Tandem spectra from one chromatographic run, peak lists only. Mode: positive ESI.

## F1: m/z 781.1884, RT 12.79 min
153.053	11
169.058	12
185.076	9
210.918	8
223.059	10
225.040	10
239.084	9
301.065	11
335.090	14
355.067	11
371.110	10
373.117	13
446.125	10
533.311	9
574.966	9
694.008	22
698.496	9
733.527	9
776.254	9
778.071	9
779.466	13
781.189	100

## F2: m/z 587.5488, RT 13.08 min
134.108	5
152.969	6
194.059	5
242.853	7
248.867	4
251.986	5
253.109	4
255.121	4
271.936	5
276.162	6
284.814	5
308.964	6
395.885	4
444.026	6
544.021	5
576.350	4
585.356	2
587.553	100

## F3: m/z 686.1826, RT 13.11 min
99.044	13
210.994	14
223.062	32
225.044	100
226.052	15
265.035	21
281.053	36
285.010	27
287.015	20
297.083	29
298.085	26
299.059	77
300.055	23
303.020	15
355.074	76
356.075	37
371.100	56
372.105	30
377.061	13
399.144	15
683.966	22
686.189	35

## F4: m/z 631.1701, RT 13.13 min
207.028	10
223.068	14
225.039	16
226.046	9
227.036	13
233.040	8
240.094	8
266.950	8
266.995	16
282.275	8
284.024	10
286.006	11
287.001	24
299.064	15
301.051	12
321.138	8
357.060	17
372.100	16
445.112	9
565.565	8
585.513	8
631.169	100

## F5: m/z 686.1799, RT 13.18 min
207.029	12
223.063	76
224.065	15
225.059	22
226.042	13
281.054	18
283.040	19
285.004	17
297.084	59
298.085	16
299.063	70
300.056	13
355.071	78
357.061	21
360.033	16
371.099	100
372.100	12
373.100	28
374.107	16
429.083	14
682.470	19
686.183	36

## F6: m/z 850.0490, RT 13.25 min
133.971	7
140.065	7
141.057	9
162.013	6
164.972	8
167.945	9
212.099	8
215.988	7
248.916	6
284.160	6
299.929	10
327.153	6
331.246	8
359.936	14
431.950	8
563.961	10
675.975	11
807.888	10
807.929	9
807.999	100
809.011	20
810.085	8

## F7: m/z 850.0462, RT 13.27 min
175.994	5
181.076	4
190.033	4
225.036	6
250.027	6
300.054	6
335.254	6
339.013	7
339.951	5
348.859	5
356.957	4
408.903	5
411.928	5
431.955	6
461.004	6
510.239	5
532.970	5
537.205	5
563.965	4
808.002	100
809.005	29
850.042	16

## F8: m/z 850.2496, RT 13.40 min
167.054	12
223.060	18
225.041	35
266.997	14
281.049	21
285.011	37
286.015	10
299.063	45
300.070	21
341.021	12
355.070	100
356.070	22
357.070	20
359.025	43
361.032	12
371.100	73
372.105	32
373.085	14
429.092	28
445.117	31
503.111	15
808.004	39

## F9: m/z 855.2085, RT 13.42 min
223.081	3
224.061	4
225.041	4
283.035	3
285.012	6
298.087	3
299.062	10
301.057	5
355.068	15
356.068	11
357.074	3
358.069	5
359.027	7
360.032	5
371.104	14
372.100	10
373.098	14
445.120	8
446.121	11
447.117	7
808.990	4
855.206	100

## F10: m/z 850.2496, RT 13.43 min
167.055	12
223.058	14
225.038	16
226.053	25
281.053	24
283.018	13
285.009	28
299.065	13
300.060	24
317.937	14
319.929	12
341.011	18
355.068	57
357.070	25
359.031	29
371.111	24
431.950	12
445.119	28
471.973	15
675.975	17
807.996	100
809.010	16

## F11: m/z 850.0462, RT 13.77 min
235.122	7
236.967	6
250.914	6
271.931	7
293.231	7
319.929	10
342.159	6
342.222	9
375.145	6
378.170	6
429.813	7
446.308	7
451.945	6
511.149	7
533.922	7
635.954	6
655.971	6
675.971	10
808.005	100
809.017	21
825.164	9
850.045	16

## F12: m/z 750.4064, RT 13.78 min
123.081	8
214.156	8
251.061	7
287.099	7
310.224	8
331.146	17
332.151	8
447.155	11
450.285	7
463.245	8
471.153	15
507.183	14
571.246	10
637.287	10
693.349	32
694.367	11
695.310	9
696.361	9
709.387	100
710.388	55
711.378	85
712.385	24

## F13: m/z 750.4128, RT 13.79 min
148.040	4
192.148	5
219.095	5
333.061	5
394.191	6
471.147	5
487.184	7
557.224	5
631.385	4
637.277	6
693.342	11
694.348	10
695.349	11
699.186	4
709.378	100
709.460	6
709.800	4
710.203	4
710.380	45
711.383	52
712.386	9
750.405	6

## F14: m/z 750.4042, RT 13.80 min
175.113	5
653.330	5
693.349	10
694.342	4
695.341	4
696.361	5
709.381	100
710.389	46
711.385	44
712.393	18

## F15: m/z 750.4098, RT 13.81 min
191.140	6
331.149	8
333.068	4
472.153	4
523.235	6
693.348	12
709.382	100
710.378	32
711.380	62
712.372	11

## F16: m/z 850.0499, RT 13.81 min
167.043	13
195.014	10
212.916	11
230.924	10
243.943	10
244.922	11
245.932	23
246.926	14
275.930	11
284.815	12
296.178	11
322.929	14
328.157	14
337.945	10
386.900	11
431.948	17
677.011	10
747.524	10
789.497	10
808.004	100
809.008	27
850.046	11

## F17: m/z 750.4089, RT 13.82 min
331.143	4
521.213	4
693.351	7
709.381	100
710.382	45
711.379	34
712.387	17

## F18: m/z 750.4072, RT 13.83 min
387.201	4
473.154	4
693.349	6
695.343	6
709.382	100
710.384	50
711.384	46
712.384	23

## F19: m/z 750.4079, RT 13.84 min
173.134	6
219.098	8
387.208	4
472.156	4
487.184	4
693.343	8
694.353	8
695.353	4
709.382	100
710.387	54
711.379	58
712.384	18

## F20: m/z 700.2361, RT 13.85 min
223.061	38
225.041	21
281.049	16
285.021	19
297.083	33
299.061	46
300.061	21
355.067	55
356.072	15
357.074	9
359.023	17
360.027	13
371.100	100
372.103	58
373.102	35
374.101	12
429.094	17
431.098	9
445.117	53
446.096	9
447.120	10
700.229	10

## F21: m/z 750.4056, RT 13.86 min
160.002	5
219.098	6
241.210	4
272.077	6
299.026	4
317.036	12
333.065	8
356.077	6
357.079	6
387.207	5
487.174	8
487.252	6
653.319	5
679.339	5
693.352	12
694.355	9
695.345	5
709.381	100
710.392	21
711.386	36
712.391	10
713.395	11

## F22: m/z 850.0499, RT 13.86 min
76.024	16
119.035	12
123.080	13
150.065	11
227.922	17
248.910	13
249.884	11
295.124	14
303.068	11
409.230	12
416.892	12
573.007	11
574.895	13
579.374	18
636.252	11
679.024	12
770.816	14
807.847	13
807.991	100
808.107	15
809.014	11
850.040	11

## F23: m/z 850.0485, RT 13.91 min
139.076	10
154.005	9
175.985	9
226.999	7
227.941	7
234.957	9
235.951	7
246.916	7
283.098	7
299.061	7
348.968	5
411.939	8
417.976	7
507.214	6
543.957	6
559.226	6
675.988	7
693.981	7
786.482	6
807.201	7
807.993	100
808.990	18

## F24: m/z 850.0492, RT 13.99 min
171.992	11
176.996	9
211.049	8
237.947	10
239.083	9
245.938	11
254.973	8
256.956	8
297.928	9
319.925	14
358.861	8
540.362	8
563.942	8
655.985	13
686.596	9
748.583	16
780.941	9
793.554	8
807.881	9
808.004	100
810.008	11
850.046	27

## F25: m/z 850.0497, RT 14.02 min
117.096	15
123.090	10
234.964	11
253.101	11
327.178	16
343.139	12
411.937	11
445.161	12
451.887	14
471.959	12
473.258	12
480.014	15
573.358	12
605.919	11
675.971	12
686.285	12
687.506	12
714.002	18
807.998	100
808.995	16
811.027	11
850.058	39

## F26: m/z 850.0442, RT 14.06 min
133.981	14
137.057	13
163.044	15
185.949	22
253.995	12
259.938	17
302.954	10
311.143	12
318.932	12
384.140	12
411.931	13
413.174	11
462.015	15
507.075	12
652.091	11
674.716	11
675.953	22
675.998	15
760.872	13
808.002	100
809.006	11
846.634	12

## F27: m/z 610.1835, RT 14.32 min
147.064	8
149.044	13
167.059	13
221.093	13
225.044	7
239.094	46
240.099	8
266.996	20
281.052	9
283.036	14
285.001	25
299.061	48
300.049	10
344.982	7
355.075	80
356.074	12
357.069	18
359.024	9
552.321	7
577.104	8
577.140	14
610.185	100

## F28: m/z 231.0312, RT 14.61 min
148.977	57
150.976	13
158.974	10
171.994	100
172.999	4
173.990	18
181.004	9
186.007	5
189.021	5
231.030	9

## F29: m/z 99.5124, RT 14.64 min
79.001	5
88.004	42
88.027	5
89.003	15
97.009	100
98.009	29

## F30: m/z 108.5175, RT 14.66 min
75.943	8
82.930	6
86.008	10
87.006	6
88.005	13
96.009	11
97.010	9
97.862	9
98.013	100
98.068	5
98.942	7
98.954	8
106.013	10

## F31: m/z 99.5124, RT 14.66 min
78.997	8
88.004	60
89.002	19
97.009	100
98.008	26

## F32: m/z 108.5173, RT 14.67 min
82.938	8
87.003	35
88.003	8
93.954	5
97.010	12
98.013	100
99.016	7
100.946	7

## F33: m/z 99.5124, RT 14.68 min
78.998	9
87.004	6
88.004	51
89.002	11
97.010	100
98.007	21

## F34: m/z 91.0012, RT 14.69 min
83.998	7
87.003	9
88.004	100
88.024	5
89.002	27

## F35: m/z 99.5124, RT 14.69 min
79.000	12
87.004	15
88.004	34
96.009	11
97.010	100
97.072	5
98.008	17

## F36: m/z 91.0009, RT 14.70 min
78.999	22
79.997	11
83.989	6
87.001	8
88.005	100
88.025	33
89.002	15

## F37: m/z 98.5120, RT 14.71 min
87.004	100
88.004	12
95.981	4
96.010	87
97.009	49

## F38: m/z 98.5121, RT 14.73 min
77.998	7
78.997	5
86.006	7
87.004	97
88.004	15
88.023	7
89.940	5
96.010	100
97.009	37

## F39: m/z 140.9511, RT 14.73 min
96.973	4
98.976	25
100.935	4
104.967	3
106.939	10
109.031	6
111.969	5
112.955	4
115.981	4
116.986	10
119.952	4
123.953	4
126.937	3
128.948	6
129.864	3
129.983	4
130.039	4
130.965	4
131.951	4
131.974	5
134.998	3
140.950	100

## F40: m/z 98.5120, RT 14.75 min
78.001	6
87.004	100
88.005	8
96.009	52
97.010	16

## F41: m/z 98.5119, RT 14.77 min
87.004	100
88.005	8
95.012	4
96.009	88
97.008	12

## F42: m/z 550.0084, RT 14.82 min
115.959	20
117.961	11
133.969	14
165.937	13
232.916	11
248.923	12
288.886	14
296.773	12
359.947	9
470.987	14
475.390	10
507.503	10
519.003	26
523.237	10
526.990	100
527.506	24
528.484	16
528.999	12
531.194	10
531.508	11
536.992	18
545.957	14

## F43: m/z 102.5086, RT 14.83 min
75.009	10
79.017	28
88.023	100
89.023	7
91.002	13
97.026	5
100.005	8
100.031	7

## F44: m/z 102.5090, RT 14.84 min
79.017	24
84.883	4
88.023	100
91.999	7
97.028	22
100.033	9

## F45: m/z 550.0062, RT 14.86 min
115.959	39
133.972	21
174.902	8
175.991	7
212.918	6
246.938	5
247.931	10
312.336	6
321.927	8
459.970	6
480.787	6
517.166	7
518.540	6
519.007	9
525.992	21
526.493	8
526.993	100
527.484	15
528.007	6
536.997	6
538.022	7
539.162	7

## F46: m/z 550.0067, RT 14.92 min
95.014	13
113.964	14
115.960	24
133.970	29
153.987	11
177.982	13
184.955	13
202.949	10
245.939	11
247.933	41
250.917	12
266.904	13
277.925	11
296.900	10
299.917	10
321.930	16
333.269	10
471.022	10
525.998	18
526.990	100
527.485	29
527.991	21

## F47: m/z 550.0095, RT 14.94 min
115.959	16
131.976	5
133.968	27
238.959	4
247.932	11
250.910	4
518.246	5
518.999	5
520.012	5
526.002	6
526.994	100
527.498	34
527.987	13
528.506	4
529.482	5
537.992	5
545.953	10

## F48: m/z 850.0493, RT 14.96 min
175.991	8
185.951	7
187.955	7
228.002	7
234.975	15
269.004	8
275.934	9
292.780	7
319.940	10
388.974	7
434.977	10
451.958	7
482.099	7
523.950	12
543.975	21
563.977	9
675.990	10
807.476	7
808.004	100
809.017	16
810.938	8
850.057	26

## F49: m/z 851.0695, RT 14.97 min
167.938	10
175.991	13
185.947	24
227.932	13
245.927	9
254.973	6
257.924	7
297.940	8
322.863	7
449.947	6
451.946	13
452.939	8
482.993	7
550.582	11
563.965	10
583.955	10
636.953	8
655.969	7
675.976	21
771.492	8
807.995	100
809.000	19

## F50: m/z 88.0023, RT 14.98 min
74.938	51
77.002	33
79.938	40
81.937	64
83.006	35
85.009	39
88.005	100

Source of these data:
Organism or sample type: Citrus medica
Mass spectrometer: maXis 4G
Preparation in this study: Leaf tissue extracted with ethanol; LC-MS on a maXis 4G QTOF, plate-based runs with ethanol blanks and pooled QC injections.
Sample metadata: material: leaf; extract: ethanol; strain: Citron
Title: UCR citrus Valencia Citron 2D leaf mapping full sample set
